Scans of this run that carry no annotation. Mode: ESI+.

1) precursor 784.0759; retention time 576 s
117.0961 / 69
175.1378 / 61
389.2528 / 57
447.2957 / 71
505.3372 / 65
563.3782 / 63
679.4633 / 51
780.8495 / 81
781.1838 / 100
781.5174 / 66

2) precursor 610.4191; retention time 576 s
117.0960 / 71
175.1380 / 43
313.2019 / 45
331.2124 / 46
381.2407 / 39
389.2534 / 91
391.2340 / 39
447.2960 / 100
505.3403 / 74
563.3757 / 76

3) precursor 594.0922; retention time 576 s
117.0967 / 57
175.1371 / 36
313.2017 / 38
389.2550 / 94
405.2478 / 43
446.2869 / 40
447.2953 / 100
463.2881 / 44
505.3364 / 67
563.3800 / 47

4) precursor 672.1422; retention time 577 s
99.0857 / 40
117.0957 / 100
133.0910 / 49
175.1368 / 66
389.2516 / 53
447.2927 / 83
505.3321 / 69
563.3714 / 43
621.4172 / 49
668.7787 / 47

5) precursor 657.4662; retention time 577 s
117.0962 / 100
133.0901 / 51
157.1271 / 46
175.1374 / 89
233.1796 / 43
389.2535 / 50
447.2957 / 65
505.3356 / 52
654.1003 / 52
654.4349 / 54

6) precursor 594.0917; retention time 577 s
117.0960 / 73
175.1372 / 38
233.1795 / 36
389.2526 / 64
405.2488 / 39
447.2950 / 100
463.2900 / 44
505.3338 / 54
521.3321 / 32
563.3802 / 58

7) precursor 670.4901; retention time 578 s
117.0963 / 87
175.1370 / 57
389.2507 / 47
447.2935 / 80
505.3331 / 64
563.3738 / 57
621.4196 / 50
668.1047 / 91
668.4374 / 100
668.7751 / 76

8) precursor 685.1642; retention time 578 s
117.0958 / 36
175.1379 / 27
389.2531 / 22
447.2938 / 34
505.3347 / 28
563.3777 / 30
621.4183 / 25
682.7804 / 90
683.1128 / 100
683.4471 / 74

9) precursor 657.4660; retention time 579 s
99.0855 / 49
117.0964 / 100
133.0907 / 49
175.1375 / 77
233.1787 / 49
389.2529 / 64
447.2941 / 71
505.3371 / 73
563.3793 / 56
621.4179 / 51

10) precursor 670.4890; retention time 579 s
117.0967 / 48
175.1373 / 43
389.2506 / 45
447.2928 / 59
505.3340 / 49
563.3763 / 43
621.4166 / 36
668.1054 / 80
668.4392 / 100
668.7751 / 63

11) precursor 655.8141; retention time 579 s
117.0966 / 88
175.1374 / 71
389.2555 / 81
447.2943 / 95
505.3358 / 75
563.3787 / 67
621.4184 / 57
653.4197 / 100
653.7629 / 70
654.1030 / 67

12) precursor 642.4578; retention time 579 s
99.0863 / 34
117.0963 / 72
157.1264 / 44
175.1380 / 40
389.2532 / 52
447.2974 / 43
505.3339 / 35
639.1649 / 46
639.4204 / 100
639.7605 / 44

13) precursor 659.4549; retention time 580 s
117.0967 / 100
175.1381 / 71
389.2531 / 85
425.2672 / 46
447.2957 / 100
454.2877 / 45
505.3370 / 89
563.3775 / 74
621.4203 / 66
653.4075 / 51

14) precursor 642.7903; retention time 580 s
117.0961 / 100
133.0909 / 44
157.1262 / 46
175.1370 / 85
389.2525 / 74
447.2946 / 91
505.3375 / 56
563.3790 / 52
621.4199 / 54
639.4212 / 65

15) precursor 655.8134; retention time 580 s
117.0961 / 61
175.1372 / 48
389.2531 / 59
447.2963 / 68
505.3368 / 57
563.3789 / 59
621.4191 / 49
653.4265 / 100
653.7650 / 90
654.1004 / 68

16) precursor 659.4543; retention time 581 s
117.0961 / 75
175.1373 / 56
389.2540 / 83
396.2429 / 44
425.2654 / 42
447.2961 / 100
505.3384 / 76
563.3772 / 74
621.4169 / 58
653.4095 / 45

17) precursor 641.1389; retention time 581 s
117.0958 / 86
133.0904 / 50
175.1385 / 76
389.2532 / 92
447.2954 / 93
505.3371 / 89
563.3768 / 70
621.4196 / 64
639.0912 / 52
639.4207 / 100

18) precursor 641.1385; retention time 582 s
117.0965 / 100
175.1372 / 60
389.2532 / 78
447.2949 / 86
505.3371 / 73
563.3769 / 53
621.4197 / 54
638.7538 / 46
639.0905 / 68
639.4213 / 59

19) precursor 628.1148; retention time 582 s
117.0964 / 100
175.1373 / 62
389.2538 / 62
447.2971 / 94
505.3376 / 73
563.3777 / 46
621.4219 / 47
623.4028 / 49
625.0842 / 48
625.4175 / 47

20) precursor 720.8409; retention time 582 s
99.0858 / 57
117.0962 / 100
133.0908 / 68
157.1274 / 53
175.1374 / 87
177.1162 / 42
233.1790 / 46
505.3307 / 35
717.4752 / 59
717.8069 / 49

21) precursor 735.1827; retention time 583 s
117.0960 / 80
133.0914 / 33
175.1378 / 50
447.2942 / 40
505.3387 / 35
563.3782 / 37
731.4772 / 55
731.8149 / 98
732.1454 / 100
732.4861 / 52

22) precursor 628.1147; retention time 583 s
117.0957 / 94
175.1378 / 62
389.2529 / 83
391.2330 / 45
447.2948 / 100
505.3355 / 80
507.3178 / 37
563.3782 / 62
621.4191 / 56
623.4000 / 42

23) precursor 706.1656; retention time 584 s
99.0858 / 43
115.0814 / 36
117.0963 / 100
133.0904 / 55
157.1270 / 45
175.1377 / 90
447.2939 / 38
477.3064 / 37
702.7984 / 53
703.1357 / 60

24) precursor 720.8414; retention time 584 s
99.0860 / 46
117.0963 / 100
175.1376 / 85
389.2527 / 43
447.2965 / 46
505.3370 / 48
563.3787 / 51
717.1407 / 63
717.4755 / 89
717.8073 / 55

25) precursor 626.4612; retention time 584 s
117.0962 / 81
175.1376 / 64
389.2543 / 73
447.2962 / 100
505.3370 / 79
563.3789 / 66
621.4197 / 56
623.4017 / 56
624.0801 / 51
624.4123 / 67

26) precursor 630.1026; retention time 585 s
117.0957 / 61
389.2545 / 80
391.2331 / 42
439.2811 / 41
447.2966 / 100
468.3036 / 43
505.3370 / 65
563.3770 / 57
621.4212 / 51
623.4002 / 44

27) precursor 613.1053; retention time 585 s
117.0962 / 70
175.1382 / 47
347.2068 / 28
371.2441 / 29
389.2542 / 68
405.2478 / 39
447.2953 / 100
463.2880 / 34
505.3376 / 71
563.3774 / 50

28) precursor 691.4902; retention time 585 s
99.0858 / 41
117.0962 / 100
133.0911 / 57
157.1267 / 43
175.1376 / 78
389.2512 / 39
477.3041 / 39
593.3884 / 43
688.1249 / 57
688.4590 / 69

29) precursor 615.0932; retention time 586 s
117.0964 / 60
175.1373 / 48
389.2539 / 77
405.2470 / 38
417.2674 / 43
446.2879 / 44
447.2945 / 100
505.3345 / 81
563.3785 / 68
579.3771 / 41

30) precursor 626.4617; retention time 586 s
117.0961 / 41
175.1376 / 32
389.2545 / 40
447.2951 / 60
505.3355 / 39
563.3782 / 32
621.4194 / 31
624.0787 / 80
624.4128 / 100
624.7491 / 48

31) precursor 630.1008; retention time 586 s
117.0959 / 10
175.1393 / 7
389.2548 / 16
447.2945 / 15
468.3025 / 7
505.3364 / 14
563.3790 / 10
621.4193 / 12
623.4039 / 8
630.0924 / 100

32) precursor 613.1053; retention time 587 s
117.0959 / 75
175.1373 / 51
389.2524 / 83
405.2467 / 47
447.2943 / 100
463.2909 / 42
505.3367 / 77
521.3328 / 44
563.3758 / 59
579.3711 / 41

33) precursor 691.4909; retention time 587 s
117.0960 / 100
133.0904 / 59
157.1262 / 45
175.1369 / 87
389.2498 / 51
447.2912 / 57
505.3319 / 57
563.3746 / 47
621.4169 / 47
688.4564 / 50

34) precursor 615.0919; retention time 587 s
117.0957 / 65
389.2526 / 83
405.2468 / 49
417.2659 / 39
446.2867 / 43
447.2949 / 100
463.2892 / 41
505.3356 / 76
563.3760 / 64
579.3728 / 41

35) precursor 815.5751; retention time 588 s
117.0960 / 72
175.1373 / 58
186.1282 / 50
389.2528 / 82
447.2940 / 100
505.3351 / 98
563.3765 / 98
621.4190 / 86
679.4608 / 85
737.5023 / 66

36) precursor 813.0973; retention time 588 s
117.0957 / 90
175.1371 / 85
233.1782 / 54
389.2532 / 73
447.2944 / 90
505.3357 / 100
563.3791 / 92
621.4183 / 84
679.4609 / 80
737.5011 / 55

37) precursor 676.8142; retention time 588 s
117.0958 / 100
133.0907 / 42
157.1266 / 49
175.1371 / 73
233.1789 / 41
447.2946 / 49
505.3357 / 43
673.4513 / 43
673.7835 / 47
674.2039 / 47

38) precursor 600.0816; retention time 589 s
117.0956 / 60
361.2205 / 38
389.2526 / 91
419.2633 / 67
447.2924 / 100
477.3046 / 46
505.3354 / 77
535.3450 / 50
563.3790 / 73
593.3875 / 54

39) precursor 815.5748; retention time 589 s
117.0959 / 80
175.1368 / 60
186.1285 / 53
389.2527 / 79
447.2950 / 100
505.3358 / 91
563.3765 / 88
621.4190 / 93
679.4617 / 77
737.5024 / 64

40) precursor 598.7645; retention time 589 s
117.0966 / 52
175.1376 / 50
389.2537 / 97
419.2625 / 58
447.2936 / 100
453.2958 / 49
505.3357 / 94
535.3489 / 55
563.3760 / 81
593.3892 / 65

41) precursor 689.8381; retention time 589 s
117.0960 / 55
175.1373 / 39
389.2507 / 44
447.2910 / 61
505.3294 / 54
563.3743 / 46
621.4150 / 41
687.4525 / 85
687.7855 / 100
688.1209 / 76

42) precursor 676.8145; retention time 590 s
117.0961 / 100
133.0908 / 46
175.1374 / 68
389.2531 / 68
447.2956 / 82
505.3363 / 59
563.3802 / 52
621.4197 / 50
653.4092 / 47
673.4479 / 55

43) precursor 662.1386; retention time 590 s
99.0861 / 46
117.0961 / 100
157.1262 / 49
175.1373 / 74
233.1785 / 48
389.2541 / 60
447.2956 / 66
505.3372 / 51
563.3773 / 49
659.1050 / 55

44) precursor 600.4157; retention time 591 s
117.0967 / 58
175.1367 / 49
389.2538 / 100
419.2624 / 53
447.2945 / 100
477.3050 / 50
505.3353 / 71
535.3442 / 48
563.3786 / 63
593.3874 / 50

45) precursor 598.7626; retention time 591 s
117.0964 / 67
175.1371 / 47
361.2242 / 45
389.2539 / 86
419.2650 / 45
447.2943 / 100
477.3014 / 47
505.3369 / 59
563.3769 / 51
593.3853 / 43

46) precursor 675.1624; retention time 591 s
117.0960 / 79
175.1376 / 62
389.2524 / 54
447.2947 / 75
505.3381 / 53
563.3787 / 50
621.4178 / 46
672.7768 / 98
673.1124 / 100
673.4474 / 64

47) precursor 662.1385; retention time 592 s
117.0961 / 100
133.0906 / 45
157.1275 / 39
175.1369 / 75
389.2542 / 64
435.2582 / 38
447.2951 / 88
505.3372 / 70
563.3772 / 62
621.4193 / 55

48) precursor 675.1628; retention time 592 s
117.0960 / 46
175.1371 / 42
389.2527 / 39
447.2949 / 54
505.3352 / 43
563.3784 / 32
621.4190 / 34
672.7755 / 87
673.1111 / 100
673.4472 / 66

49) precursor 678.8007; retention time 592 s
117.0959 / 83
175.1370 / 50
389.2532 / 82
447.2945 / 100
454.2847 / 49
483.3073 / 45
505.3370 / 90
563.3763 / 71
621.4174 / 71
653.4088 / 48

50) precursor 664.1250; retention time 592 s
117.0959 / 89
175.1372 / 51
389.2532 / 77
403.2515 / 48
432.2726 / 62
447.2951 / 100
461.2944 / 57
505.3373 / 81
563.3771 / 71
621.4182 / 62

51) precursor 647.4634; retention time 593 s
117.0955 / 100
157.1267 / 44
175.1370 / 76
389.2518 / 54
433.2797 / 40
447.2960 / 65
505.3335 / 64
563.3774 / 49
621.4168 / 56
644.4305 / 52

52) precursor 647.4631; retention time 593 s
117.0965 / 100
175.1367 / 76
389.2530 / 75
447.2942 / 96
449.2734 / 48
505.3372 / 85
507.3155 / 46
563.3789 / 65
621.4197 / 55
623.3990 / 48

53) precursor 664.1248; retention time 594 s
117.0962 / 79
175.1374 / 61
389.2538 / 82
432.2724 / 50
447.2948 / 98
461.2944 / 56
490.3145 / 51
505.3363 / 100
563.3757 / 65
621.4182 / 76

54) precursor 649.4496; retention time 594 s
117.0957 / 80
175.1369 / 63
389.2527 / 70
410.2587 / 51
439.2802 / 52
447.2946 / 100
497.3221 / 46
505.3355 / 80
563.3783 / 63
621.4187 / 69

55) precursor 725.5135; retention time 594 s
99.0859 / 45
115.0795 / 44
117.0956 / 100
133.0910 / 54
157.1271 / 58
175.1371 / 84
233.1791 / 47
722.1445 / 63
722.4795 / 74
722.8181 / 50

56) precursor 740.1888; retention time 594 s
99.0856 / 67
117.0958 / 100
133.0906 / 68
175.1377 / 98
447.2943 / 50
505.3320 / 46
736.4874 / 77
736.8176 / 79
737.1546 / 67
737.4934 / 64

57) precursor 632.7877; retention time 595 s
117.0965 / 99
175.1378 / 54
389.2550 / 75
405.2503 / 42
447.2954 / 100
463.2895 / 42
505.3345 / 87
563.3752 / 59
621.4196 / 70
629.7575 / 40

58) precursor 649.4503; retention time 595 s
117.0960 / 81
175.1380 / 53
389.2549 / 86
410.2604 / 52
439.2818 / 52
447.2947 / 100
468.3004 / 53
505.3362 / 81
563.3790 / 71
621.4197 / 72

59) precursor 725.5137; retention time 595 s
99.0859 / 51
117.0955 / 100
133.0906 / 61
157.1266 / 57
175.1373 / 95
233.1793 / 58
447.2936 / 43
721.8095 / 46
722.1457 / 74
722.4804 / 65

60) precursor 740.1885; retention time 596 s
117.0956 / 100
175.1377 / 67
447.2943 / 44
505.3345 / 50
621.4191 / 40
679.4586 / 45
736.4883 / 67
736.8215 / 67
737.1550 / 52
737.5004 / 53

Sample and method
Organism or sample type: Mus musculus
MS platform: impact
Sample: health: healthy; material: feces; extract: 50% methanol; method: LC-MS C18 positive ESI, maXis Impact; time: day 14 post-infection; treatment: uninfected control; infection phase: post; latitude and longitude as deposited: 32.84 N, 117.26 W
MassIVE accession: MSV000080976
